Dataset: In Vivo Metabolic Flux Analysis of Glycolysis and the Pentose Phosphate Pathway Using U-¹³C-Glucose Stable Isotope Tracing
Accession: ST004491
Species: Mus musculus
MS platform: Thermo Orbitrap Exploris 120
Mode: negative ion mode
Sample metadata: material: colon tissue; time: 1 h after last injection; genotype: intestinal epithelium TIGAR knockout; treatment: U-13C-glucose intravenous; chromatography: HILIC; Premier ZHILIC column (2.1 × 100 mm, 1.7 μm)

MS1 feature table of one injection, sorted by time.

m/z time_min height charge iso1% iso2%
583.198 0.52 3.5e5 - - -
486.299 0.52 2.7e5 - - -
273.134 0.52 2.6e5 - - -
432.210 0.52 2.5e5 - - -
558.323 0.52 2.4e5 - - -
564.240 0.52 2.4e5 - - -
523.315 0.52 2.3e5 - - -
257.139 0.52 2.2e5 - - -
481.257 0.52 1.8e6 1 27 -
690.337 0.52 9.3e5 - - -
957.630 0.52 7.2e5 - - -
734.364 0.52 7.0e5 - - -
732.348 0.52 7.0e5 - - -
716.353 0.52 6.6e5 - - -
253.047 0.52 6.1e5 - - -
369.214 0.52 5.1e5 - - -
405.143 0.52 3.9e5 - - -
405.191 0.52 3.1e5 - - -
489.293 0.52 2.9e5 - - -
495.272 0.52 2.5e5 - - -
202.074 0.52 2.2e5 - - -
524.279 0.53 1.9e6 1 30 -
578.219 0.53 1.2e6 1 37 -
466.330 0.53 9.6e5 1 46 -
541.370 0.53 8.4e5 - - -
580.235 0.53 8.0e5 - - -
536.209 0.53 7.5e5 1 30 -
1001.657 0.53 7.3e5 1 37 -
566.346 0.53 7.3e5 - - -
469.257 0.53 6.0e5 - - -
562.225 0.53 5.8e5 - - -
277.123 0.53 5.0e5 - - -
270.207 0.53 4.6e5 - - -
1049.678 0.53 4.6e5 - - -
129.056 0.53 4.3e5 - - -
448.283 0.53 4.3e5 - - -
1003.672 0.53 3.7e5 - - -
241.145 0.53 3.1e5 - - -
961.624 0.53 2.8e5 - - -
606.930 0.53 2.4e5 - - -
973.626 0.53 1.7e6 1 53 -
975.641 0.53 1.5e6 1 66 23
502.294 0.53 1.4e6 1 26 -
360.196 0.53 1.3e6 - - -
422.268 0.53 1.2e6 1 29 -
931.615 0.53 1.2e6 1 46 20
274.112 0.53 9.2e5 - - -
434.268 0.53 9.0e5 - - -
129.019 0.53 6.8e5 - - -
499.267 0.53 6.7e5 - - -
959.646 0.53 5.4e5 1 60 -
915.584 0.53 4.6e5 - - -
1021.647 0.53 4.5e5 - - -
999.641 0.53 4.2e5 1 55 -
917.599 0.53 4.1e5 - - -
211.134 0.53 3.8e5 - - -
959.611 0.53 3.7e5 1 54 -
971.610 0.53 3.4e5 - - -
333.186 0.53 3.2e5 - - -
889.571 0.53 3.1e5 - - -
285.207 0.53 3.0e5 - - -
287.223 0.53 3.0e5 - - -
455.242 0.53 2.8e5 - - -
933.594 0.53 2.7e5 - - -
327.218 0.53 2.6e5 - - -
85.029 0.53 2.5e5 - - -
884.602 0.53 2.4e5 - - -
532.299 0.53 2.1e5 - - -
335.223 0.53 2.1e5 - - -
351.218 0.54 2.1e6 1 18 -
315.197 0.54 1.3e6 1 25 -
471.312 0.54 1.2e6 1 44 -
143.108 0.54 1.2e6 - - -
450.207 0.54 1.1e6 - - -
947.610 0.54 1.1e6 1 49 24
203.082 0.54 1.1e6 - - -
353.233 0.54 9.0e5 - - -
408.252 0.54 8.6e5 - - -
565.302 0.54 8.4e5 - - -
570.341 0.54 8.2e5 1 42 -
429.297 0.54 8.0e5 - - -
187.134 0.54 7.3e5 - - -
165.092 0.54 6.6e5 - - -
301.123 0.54 6.5e5 - - -
598.372 0.54 6.4e5 1 28 -
329.233 0.54 6.1e5 - - -
945.595 0.54 5.2e5 - - -
513.203 0.54 4.8e5 - - -
99.009 0.54 4.6e5 - - -
958.635 0.54 4.5e5 - - -
199.134 0.54 4.4e5 - - -
260.096 0.54 4.1e5 - - -
509.299 0.54 3.6e5 - - -
334.211 0.54 3.4e5 - - -
191.020 0.54 2.4e5 - - -
250.145 0.54 2.3e5 - - -
474.263 0.54 2.3e5 - - -
943.615 0.54 2.3e5 - - -
255.160 0.54 2.2e5 - - -
93.035 0.54 1.9e6 - - -
221.082 0.54 1.9e6 - - -
296.082 0.54 1.3e6 - - -
415.281 0.54 6.3e5 - - -
912.633 0.54 5.2e5 1 58 -
914.649 0.54 4.3e5 1 59 -
487.306 0.54 4.3e5 - - -
192.070 0.54 4.2e5 - - -
538.315 0.54 4.0e5 - - -
870.586 0.54 3.8e5 - - -
185.118 0.54 3.7e5 - - -
437.267 0.54 2.9e5 - - -
257.176 0.54 2.4e5 - - -
449.327 0.54 2.2e5 - - -
383.244 0.55 9.1e5 1 24 -
783.578 0.55 7.9e5 1 62 -
498.290 0.55 7.8e5 - - -
465.286 0.55 7.7e5 - - -
329.191 0.55 7.6e5 - - -
551.254 0.55 7.3e5 - - -
424.247 0.55 6.0e5 - - -
550.315 0.55 5.8e5 - - -
872.601 0.55 5.2e5 1 39 -
576.331 0.55 4.6e5 1 33 -
329.176 0.55 4.5e5 - - -
844.570 0.55 4.4e5 - - -
489.322 0.55 4.2e5 - - -
528.321 0.55 3.5e5 - - -
668.324 0.55 3.3e5 - - -
369.228 0.55 2.7e5 - - -
550.188 0.55 2.7e5 - - -
428.265 0.55 2.4e5 - - -
251.129 0.55 2.2e5 - - -
188.038 0.55 1.5e6 - - -
405.265 0.55 1.2e6 1 27 -
427.262 0.55 4.8e5 - - -
663.318 0.55 3.8e5 - - -
828.576 0.55 2.8e5 - - -
497.308 0.55 2.4e5 - - -
201.025 0.56 6.1e5 - - -
504.263 0.56 3.3e5 - - -
136.892 0.57 5.2e5 - - -
188.986 0.60 5.0e5 - - -
112.986 0.60 7.6e5 - - -
116.929 0.61 8.1e5 - - -
95.025 0.62 2.5e5 - - -
134.895 0.63 1.5e6 - - -
125.036 0.63 2.8e5 - - -
557.320 0.64 1.0e6 1 28 7
135.895 0.64 2.1e5 - - -
277.060 0.68 2.6e5 - - -
116.929 0.69 1.1e6 - - -
241.083 0.70 1.2e6 - - -
141.017 0.70 3.7e5 - - -
718.332 0.71 2.8e5 1 50 -
302.027 0.71 2.4e5 - - -
112.052 0.71 5.9e5 - - -
652.323 0.71 2.4e5 - - -
239.031 0.71 6.5e5 - - -
720.348 0.71 2.6e5 1 31 -
692.316 0.72 2.2e5 - - -
171.103 0.72 2.2e5 - - -
116.929 0.72 1.2e6 - - -
174.023 0.72 4.9e5 - - -
141.017 0.74 4.0e5 - - -
137.024 0.74 2.2e5 - - -
112.052 0.75 5.7e5 - - -
154.947 0.75 4.0e5 - - -
172.958 0.76 2.8e5 - - -
200.014 0.77 7.9e5 1 8 -
129.056 0.77 7.4e5 - - -
279.081 0.77 3.2e5 1 14 -
168.989 0.78 5.2e5 - - -
606.353 0.80 1.6e6 1 35 10
597.305 0.80 5.4e5 - - -
265.148 0.80 4.9e5 - - -
634.384 0.80 4.4e5 1 39 13
632.368 0.80 3.1e5 1 35 -
112.017 0.80 3.0e5 - - -
114.030 0.80 2.1e5 - - -
116.929 0.81 1.5e6 - - -
168.989 0.81 5.7e5 - - -
245.029 0.81 3.1e5 - - -
311.223 0.82 2.9e5 - - -
141.017 0.83 3.3e5 - - -
321.095 0.84 4.1e5 1 17 -
168.989 0.84 5.4e5 - - -
112.052 0.85 5.2e5 - - -
146.966 0.85 3.1e5 - - -
263.044 0.87 4.3e5 1 14 35
227.067 0.88 1.1e6 1 12 -
168.989 0.88 5.5e5 - - -
217.035 0.88 3.5e5 1 10 -
259.046 0.89 8.9e5 1 14 -
526.305 0.89 3.7e5 - - -
172.958 0.89 3.5e5 - - -
116.929 0.90 1.5e6 - - -
189.034 0.90 4.0e5 - - -
621.305 0.90 3.6e5 - - -
145.014 0.90 2.2e5 - - -
522.284 0.92 8.0e5 - - -
